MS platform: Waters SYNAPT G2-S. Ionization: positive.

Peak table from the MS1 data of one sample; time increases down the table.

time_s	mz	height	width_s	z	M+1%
901	417.027	3.7e2	12	-	-
901	677.572	2.3e2	11	-	-
902	614.179	5.8e2	10	1	28
902	705.117	5.3e2	8	-	-
902	845.677	3.0e2	15	-	-
903	528.502	5.4e2	17	-	-
903	793.661	2.7e2	8	-	-
903	125.069	2.3e2	58	-	-
905	667.584	3.0e2	18	-	-
905	173.078	2.9e2	14	-	-
905	272.092	2.4e2	12	-	-
905	430.434	2.2e2	19	-	-
906	417.033	4.0e2	11	-	-
906	659.473	2.9e2	4	-	-
906	725.505	2.6e2	29	-	-
906	237.078	2.5e2	9	-	-
906	512.407	2.4e2	5	-	-
907	376.356	3.2e2	16	-	-
907	310.195	3.0e2	8	-	-
907	422.470	2.4e2	15	-	-
908	505.097	3.4e2	11	-	-
908	764.209	2.9e2	23	-	-
908	652.564	2.6e2	17	-	-
908	403.407	2.2e2	15	-	-
909	663.444	2.9e2	8	-	-
909	473.449	2.6e2	5	-	-
909	338.337	2.4e2	19	-	-
909	213.110	2.3e2	11	-	-
910	578.650	4.4e2	83	-	-
910	343.012	3.2e2	19	-	-
910	265.016	2.8e2	28	-	-
910	294.167	2.5e2	10	-	-
910	328.353	2.3e2	38	-	-
910	473.129	2.2e2	6	-	-
911	392.240	5.8e2	20	-	-
911	247.038	3.3e2	23	-	-
911	801.242	2.5e2	5	-	-
911	363.304	2.2e2	25	-	-
912	417.027	4.8e2	11	-	-
912	395.162	3.1e2	11	-	-
